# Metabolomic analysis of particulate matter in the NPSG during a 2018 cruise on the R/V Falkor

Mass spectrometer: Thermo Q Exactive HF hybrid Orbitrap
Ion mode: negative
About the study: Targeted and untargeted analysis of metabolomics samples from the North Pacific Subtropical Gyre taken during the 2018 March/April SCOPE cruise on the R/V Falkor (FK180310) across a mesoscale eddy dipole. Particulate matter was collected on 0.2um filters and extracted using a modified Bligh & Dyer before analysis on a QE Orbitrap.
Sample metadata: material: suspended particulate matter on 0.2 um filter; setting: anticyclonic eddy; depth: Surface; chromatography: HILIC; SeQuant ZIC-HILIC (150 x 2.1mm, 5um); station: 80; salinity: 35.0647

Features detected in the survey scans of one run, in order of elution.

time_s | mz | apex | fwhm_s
1222 | 325.891 | 2.0e5 | 8
1222 | 177.077 | 1.9e5 | 7
1222 | 732.095 | 1.8e5 | 6
1223 | 238.913 | 2.0e5 | 19
1223 | 99.044 | 1.7e5 | 10
1223 | 134.972 | 1.3e5 | 8
1223 | 251.421 | 4.6e5 | 23
1223 | 622.297 | 2.8e5 | 10
1223 | 72.008 | 1.5e5 | 7
1224 | 304.902 | 5.3e5 | 58
1224 | 569.813 | 3.7e5 | 74
1224 | 198.078 | 2.4e5 | 8
1224 | 100.039 | 1.6e5 | 25
1225 | 113.034 | 1.7e5 | 12
1226 | 274.926 | 2.8e5 | 15
1226 | 708.267 | 2.0e5 | 12
1226 | 248.946 | 1.5e5 | 9
1227 | 606.784 | 3.5e5 | 59
1227 | 833.726 | 2.4e5 | 13
1227 | 78.918 | 2.3e5 | 8
1227 | 152.046 | 2.1e5 | 14
1227 | 173.046 | 1.6e5 | 6
1228 | 459.841 | 1.8e5 | 7
1228 | 61.010 | 1.6e5 | 7
1229 | 60.967 | 6.3e5 | 13
1229 | 61.036 | 2.9e5 | 32
1229 | 545.817 | 2.6e5 | 8
1229 | 792.244 | 1.6e5 | 8
1229 | 524.320 | 1.3e5 | 9
1229 | 139.050 | 1.3e5 | 15
1230 | 442.867 | 4.3e5 | 6
1230 | 61.027 | 3.0e5 | 26
1230 | 580.814 | 2.6e5 | 16
1230 | 682.767 | 2.5e5 | 4
1230 | 735.748 | 2.0e5 | 11
1230 | 118.951 | 1.8e5 | 23
1230 | 219.175 | 1.6e5 | 11
1231 | 618.810 | 2.5e5 | 8
1231 | 767.414 | 2.5e5 | 8
1231 | 365.374 | 2.3e5 | 12
1231 | 504.858 | 2.0e5 | 9
1231 | 220.950 | 1.8e5 | 12
1231 | 75.993 | 1.8e5 | 6
1231 | 761.251 | 1.7e5 | 11
1231 | 108.006 | 1.6e5 | 8
1232 | 60.870 | 6.8e5 | 7
1232 | 546.850 | 4.4e5 | 5
1232 | 60.957 | 3.2e5 | 59
1232 | 185.975 | 2.2e5 | 19
1232 | 683.814 | 2.1e5 | 17
1232 | 225.968 | 1.7e5 | 12
1232 | 524.807 | 1.6e5 | 15
1232 | 886.725 | 1.5e5 | 8
1234 | 258.909 | 3.4e5 | 53
1234 | 379.875 | 2.2e5 | 5
1234 | 683.772 | 2.0e5 | 7
1235 | 556.805 | 6.7e5 | 44
1235 | 694.767 | 4.4e5 | 5
1235 | 821.719 | 2.8e5 | 12
1235 | 660.802 | 2.0e5 | 11
1235 | 60.974 | 2.0e5 | 8
1235 | 177.946 | 2.0e5 | 12
1236 | 523.819 | 5.9e5 | 22
1236 | 272.901 | 2.4e5 | 17
1236 | 398.360 | 2.0e5 | 15
1236 | 164.977 | 1.8e5 | 21
1237 | 390.870 | 6.3e5 | 29
1237 | 354.892 | 3.6e5 | 19
1237 | 363.860 | 2.6e5 | 11
1237 | 425.842 | 1.8e5 | 9
1237 | 340.909 | 1.7e5 | 12
1237 | 162.921 | 1.2e5 | 8
1238 | 138.940 | 5.5e5 | 42
1238 | 458.830 | 3.0e5 | 27
1238 | 588.840 | 1.7e5 | 11
1238 | 180.931 | 1.4e5 | 10
1238 | 116.958 | 5.8e5 | 32
1238 | 365.872 | 2.9e5 | 7
1238 | 720.769 | 2.7e5 | 15
1238 | 342.883 | 2.6e5 | 4
1238 | 708.767 | 2.4e5 | 31
1238 | 206.911 | 2.2e5 | 24
1238 | 456.861 | 1.6e5 | 10
1239 | 674.799 | 4.5e5 | 5
1239 | 171.960 | 4.0e5 | 86
1239 | 704.763 | 3.3e5 | 21
1239 | 508.834 | 2.9e5 | 8
1239 | 529.831 | 2.6e5 | 5
1239 | 504.325 | 2.6e5 | 6
1239 | 622.795 | 2.5e5 | 19
1239 | 711.432 | 2.4e5 | 12
1239 | 621.285 | 2.3e5 | 18
1239 | 694.265 | 1.8e5 | 12
1240 | 699.775 | 5.0e5 | 5
1240 | 99.019 | 4.3e5 | 8
1240 | 732.094 | 4.0e5 | 19
1240 | 439.855 | 3.5e5 | 4
1240 | 825.228 | 2.6e5 | 15
1240 | 173.082 | 2.2e5 | 8
1240 | 568.304 | 2.1e5 | 8
1240 | 243.919 | 1.7e5 | 7
1240 | 146.071 | 1.6e5 | 9
1241 | 182.931 | 5.2e5 | 44
1241 | 540.806 | 2.4e5 | 26
1241 | 588.299 | 2.0e5 | 8
1241 | 82.974 | 1.9e5 | 45
1242 | 90.009 | 4.4e5 | 4
1242 | 376.371 | 3.6e5 | 49
1242 | 671.792 | 3.3e5 | 10
1242 | 177.077 | 3.2e5 | 28
1242 | 598.798 | 2.8e5 | 19
1242 | 564.796 | 2.0e5 | 17
1242 | 372.878 | 1.9e5 | 11
1243 | 81.045 | 6.6e5 | 23
1243 | 780.744 | 4.5e5 | 19
1243 | 376.882 | 4.1e5 | 61
1243 | 534.815 | 3.2e5 | 12
1243 | 186.078 | 2.8e5 | 30
1243 | 133.040 | 2.3e5 | 30
1243 | 257.930 | 2.2e5 | 9
1243 | 61.009 | 1.9e5 | 32
1243 | 190.073 | 1.8e5 | 13
1244 | 470.837 | 6.9e5 | 18
1244 | 463.351 | 5.7e5 | 42
1244 | 302.891 | 4.3e5 | 29
1244 | 668.763 | 4.0e5 | 23
1244 | 580.813 | 3.4e5 | 15
1244 | 352.868 | 3.0e5 | 15
1244 | 380.889 | 2.9e5 | 69
1244 | 727.251 | 1.9e5 | 11
1245 | 288.896 | 3.3e5 | 27
1245 | 71.982 | 2.9e5 | 19
1245 | 752.755 | 2.4e5 | 8
1245 | 728.760 | 2.3e5 | 14
1245 | 730.783 | 2.0e5 | 6
1246 | 409.357 | 5.7e5 | 35
1246 | 516.333 | 5.1e5 | 62
1246 | 576.800 | 4.7e5 | 13
1246 | 167.960 | 4.4e5 | 78
1246 | 676.110 | 3.3e5 | 26
1246 | 227.314 | 3.0e5 | 12
1246 | 186.972 | 2.1e5 | 24
1246 | 514.820 | 2.0e5 | 4
1246 | 811.759 | 1.6e5 | 7
1246 | 140.045 | 1.5e5 | 10
1247 | 651.781 | 3.5e5 | 29
1247 | 486.855 | 3.0e5 | 32
1247 | 492.836 | 2.7e5 | 16
1247 | 682.767 | 2.2e5 | 9
1247 | 242.945 | 1.9e5 | 12
1248 | 463.849 | 5.7e5 | 65
1248 | 61.017 | 3.8e5 | 4
1248 | 363.895 | 1.9e5 | 9
1248 | 99.044 | 1.6e5 | 15
1248 | 337.906 | 1.5e5 | 14
1249 | 124.000 | 5.9e5 | 42
1250 | 147.067 | 4.4e5 | 10
1250 | 202.073 | 3.5e5 | 15
1250 | 761.751 | 3.0e5 | 6
1250 | 146.035 | 2.9e5 | 13
1250 | 630.796 | 2.9e5 | 12
1250 | 164.046 | 2.9e5 | 20
1250 | 841.709 | 2.7e5 | 17
1250 | 138.066 | 2.6e5 | 40
1250 | 349.390 | 2.6e5 | 12
1250 | 61.027 | 2.2e5 | 6
1250 | 671.791 | 2.2e5 | 5
1250 | 210.078 | 2.0e5 | 12
1251 | 312.876 | 3.1e5 | 61
1251 | 315.902 | 2.5e5 | 12
1252 | 187.062 | 2.7e5 | 28
1252 | 272.901 | 2.7e5 | 5
1252 | 96.055 | 1.8e5 | 11
1253 | 161.046 | 2.2e5 | 13
1253 | 808.060 | 2.0e5 | 8
1254 | 688.765 | 3.8e5 | 9
1254 | 191.958 | 2.2e5 | 11
1254 | 95.985 | 2.0e5 | 32
1254 | 257.930 | 1.6e5 | 5
1254 | 496.337 | 6.8e5 | 51
1254 | 227.310 | 3.5e5 | 17
1254 | 352.863 | 3.1e5 | 17
1254 | 144.056 | 2.4e5 | 9
1254 | 270.917 | 2.2e5 | 17
1254 | 644.297 | 2.1e5 | 9
1255 | 356.375 | 4.0e5 | 14
1255 | 112.984 | 3.7e5 | 67
1255 | 760.085 | 2.1e5 | 13
1256 | 443.853 | 6.5e5 | 11
1256 | 60.869 | 6.3e5 | 19
1256 | 124.982 | 5.2e5 | 37
1256 | 833.731 | 4.2e5 | 9
1256 | 800.729 | 2.6e5 | 4
1256 | 576.822 | 2.6e5 | 5
1256 | 524.869 | 2.1e5 | 6
1256 | 878.209 | 2.0e5 | 12
1256 | 648.119 | 1.9e5 | 7
1257 | 61.017 | 3.8e5 | 11
1257 | 504.859 | 2.8e5 | 23
1257 | 292.912 | 2.1e5 | 5
1257 | 187.955 | 1.3e5 | 6
1258 | 549.319 | 5.7e5 | 27
1258 | 160.948 | 5.7e5 | 61
1258 | 60.967 | 5.6e5 | 12
1258 | 661.451 | 4.7e5 | 14
1258 | 545.819 | 3.9e5 | 36
1258 | 372.878 | 2.6e5 | 16
1258 | 288.920 | 2.4e5 | 4
1258 | 469.859 | 1.9e5 | 12
1259 | 674.773 | 6.8e5 | 7
1259 | 768.737 | 4.4e5 | 34
1259 | 432.370 | 2.7e5 | 5
1259 | 60.957 | 2.3e5 | 5
1259 | 207.953 | 1.9e5 | 21
1259 | 89.023 | 1.7e5 | 6
1260 | 794.731 | 3.2e5 | 10
1260 | 61.027 | 2.9e5 | 12
1260 | 747.748 | 2.5e5 | 6
1260 | 173.046 | 2.2e5 | 20
1260 | 249.976 | 1.9e5 | 8
1261 | 622.318 | 2.1e5 | 10
1261 | 164.977 | 1.9e5 | 5
1261 | 101.034 | 1.7e5 | 16
1261 | 129.091 | 1.5e5 | 6
1261 | 284.898 | 4.7e5 | 43
1261 | 418.841 | 3.2e5 | 49
1261 | 108.006 | 1.9e5 | 23
1261 | 514.819 | 1.9e5 | 8
1262 | 273.925 | 3.9e5 | 7
1262 | 651.783 | 3.1e5 | 11
1263 | 61.002 | 4.8e5 | 8
1263 | 621.286 | 4.1e5 | 23
1263 | 674.268 | 3.1e5 | 15
1263 | 716.757 | 2.6e5 | 7
1263 | 352.868 | 2.1e5 | 7
1263 | 644.795 | 1.7e5 | 4
1264 | 82.040 | 4.7e5 | 15
1265 | 113.034 | 2.0e5 | 9
1266 | 420.878 | 5.7e5 | 4
1266 | 90.009 | 5.6e5 | 11
1266 | 157.051 | 5.1e5 | 9
1266 | 133.051 | 4.2e5 | 28
1266 | 641.781 | 3.6e5 | 8
1266 | 708.768 | 3.1e5 | 32
1266 | 524.868 | 2.2e5 | 20
1266 | 202.073 | 1.9e5 | 8
1267 | 111.019 | 2.5e5 | 11
1267 | 717.786 | 2.2e5 | 9
1267 | 353.896 | 1.8e5 | 4
1268 | 534.816 | 2.4e5 | 12
1268 | 225.968 | 2.1e5 | 25
1269 | 270.942 | 5.0e5 | 47
1269 | 622.795 | 3.3e5 | 15
1269 | 821.718 | 3.2e5 | 18
1269 | 409.854 | 3.1e5 | 18
1269 | 376.869 | 3.0e5 | 11
1269 | 668.763 | 3.0e5 | 24
1269 | 124.971 | 2.7e5 | 29
1269 | 568.304 | 2.6e5 | 12
1269 | 60.947 | 2.4e5 | 23
1269 | 629.803 | 2.4e5 | 6
1269 | 246.904 | 2.3e5 | 19
1269 | 602.303 | 6.5e5 | 8
1269 | 727.756 | 5.9e5 | 34
1269 | 402.373 | 3.7e5 | 28
1269 | 794.729 | 2.7e5 | 5
1269 | 237.932 | 2.5e5 | 57
1269 | 747.749 | 2.3e5 | 4
1270 | 119.024 | 3.3e5 | 28
1270 | 186.078 | 3.2e5 | 10
1270 | 82.974 | 2.1e5 | 25
1270 | 675.779 | 2.0e5 | 4
1271 | 458.831 | 2.2e5 | 19
1272 | 60.869 | 4.7e5 | 6
1272 | 61.036 | 2.2e5 | 11
1272 | 99.005 | 2.1e5 | 28
1272 | 782.740 | 1.9e5 | 5
1272 | 239.929 | 1.9e5 | 8
1273 | 227.313 | 3.8e5 | 26
1273 | 482.871 | 3.1e5 | 46
1273 | 363.895 | 2.8e5 | 21
1273 | 423.869 | 2.4e5 | 9
1274 | 855.725 | 5.7e5 | 31
1274 | 277.925 | 5.6e5 | 35
1274 | 485.854 | 5.1e5 | 33
1274 | 486.855 | 3.3e5 | 36
1274 | 825.394 | 3.3e5 | 10
1274 | 569.836 | 2.4e5 | 7
1274 | 114.935 | 2.4e5 | 11
1274 | 720.268 | 2.1e5 | 9
1275 | 780.742 | 5.2e5 | 8
1275 | 87.044 | 2.5e5 | 20
1275 | 534.816 | 2.3e5 | 15
1275 | 108.005 | 1.8e5 | 8
1276 | 310.935 | 6.0e5 | 22
1276 | 313.918 | 3.6e5 | 25
1276 | 760.090 | 5.1e5 | 11
1276 | 190.943 | 4.8e5 | 86
1276 | 146.979 | 4.1e5 | 26
1276 | 111.055 | 4.1e5 | 27
1276 | 569.314 | 4.0e5 | 15
1276 | 81.990 | 3.7e5 | 19
1276 | 618.810 | 3.6e5 | 17
1276 | 838.726 | 3.2e5 | 16
1276 | 794.731 | 3.2e5 | 5
1276 | 622.294 | 2.4e5 | 14
1276 | 182.988 | 2.0e5 | 7
1277 | 646.791 | 6.9e5 | 19
1277 | 715.755 | 4.4e5 | 17
1277 | 878.209 | 3.8e5 | 16
1277 | 811.761 | 3.8e5 | 34
1277 | 725.807 | 2.6e5 | 12
1277 | 187.955 | 2.5e5 | 27
1277 | 865.372 | 2.2e5 | 11
1277 | 60.974 | 2.1e5 | 11
1277 | 143.107 | 2.0e5 | 8
1278 | 95.024 | 6.4e5 | 4
1278 | 732.429 | 4.9e5 | 7
1278 | 845.725 | 3.8e5 | 31
1278 | 789.738 | 3.8e5 | 15
1278 | 759.408 | 3.1e5 | 14
1278 | 138.066 | 2.9e5 | 17
1278 | 81.014 | 2.4e5 | 22
1278 | 227.947 | 1.7e5 | 8
1279 | 130.040 | 6.0e5 | 10
1279 | 157.051 | 5.8e5 | 4
1279 | 175.062 | 5.0e5 | 13
1279 | 538.334 | 4.2e5 | 26
1279 | 121.040 | 3.8e5 | 8
1279 | 110.035 | 3.8e5 | 15
1279 | 694.767 | 3.5e5 | 49
1279 | 629.802 | 3.4e5 | 10
1279 | 162.066 | 3.3e5 | 12
1279 | 119.024 | 3.2e5 | 8
1279 | 137.035 | 3.0e5 | 10
1279 | 187.062 | 2.8e5 | 5
1279 | 672.825 | 2.6e5 | 17
1279 | 432.870 | 2.6e5 | 17
1280 | 648.119 | 6.5e5 | 15
1280 | 799.728 | 6.2e5 | 39
1280 | 599.833 | 5.8e5 | 26
1280 | 860.381 | 4.1e5 | 7
1280 | 788.088 | 3.3e5 | 11
1280 | 73.028 | 2.9e5 | 21
1280 | 692.782 | 2.9e5 | 30
1280 | 768.084 | 2.9e5 | 17
1280 | 704.768 | 2.5e5 | 7
1280 | 376.869 | 2.5e5 | 9
1280 | 651.783 | 2.4e5 | 14
1280 | 737.419 | 2.3e5 | 13
1280 | 186.078 | 2.2e5 | 8
1281 | 822.753 | 5.8e5 | 18
1281 | 630.833 | 5.4e5 | 13
1281 | 376.907 | 4.5e5 | 56
1281 | 886.725 | 3.6e5 | 31
1281 | 115.039 | 2.7e5 | 25
1281 | 284.898 | 2.5e5 | 9
1281 | 667.284 | 2.4e5 | 17
1281 | 774.751 | 2.4e5 | 12
1282 | 644.299 | 5.3e5 | 13
1282 | 717.446 | 4.9e5 | 17
1282 | 708.269 | 4.9e5 | 33
1282 | 527.330 | 4.3e5 | 17
1282 | 125.034 | 3.0e5 | 30
1282 | 697.776 | 2.4e5 | 6
1282 | 61.017 | 2.3e5 | 10
1282 | 451.877 | 2.2e5 | 6
1282 | 164.046 | 2.2e5 | 13
1282 | 284.408 | 2.1e5 | 9
1283 | 736.798 | 6.5e5 | 23
1283 | 790.074 | 4.8e5 | 18
1283 | 727.781 | 4.8e5 | 20
1283 | 343.897 | 4.7e5 | 54
1283 | 739.428 | 4.3e5 | 15
1283 | 710.116 | 4.2e5 | 20
1283 | 697.107 | 3.4e5 | 15
1283 | 695.463 | 3.2e5 | 14
1283 | 369.386 | 3.1e5 | 8
1283 | 168.961 | 2.8e5 | 69
1283 | 750.262 | 2.8e5 | 11
1283 | 716.757 | 1.9e5 | 4
1283 | 270.929 | 6.9e5 | 43
1283 | 719.097 | 6.4e5 | 15
1283 | 655.787 | 6.0e5 | 15
1283 | 661.452 | 5.5e5 | 11
1283 | 800.771 | 5.0e5 | 26
1283 | 717.290 | 2.3e5 | 11
1283 | 61.009 | 2.1e5 | 18
1283 | 237.932 | 2.1e5 | 14
1284 | 761.252 | 4.1e5 | 27
1284 | 719.431 | 3.3e5 | 18
1284 | 325.904 | 3.3e5 | 31
1284 | 745.437 | 3.3e5 | 10
1284 | 164.977 | 3.1e5 | 5
1284 | 747.088 | 2.6e5 | 6
1284 | 273.953 | 2.4e5 | 14
1285 | 711.432 | 6.3e5 | 7
1285 | 767.749 | 5.5e5 | 11
1285 | 682.124 | 4.7e5 | 20
1285 | 203.986 | 4.5e5 | 80
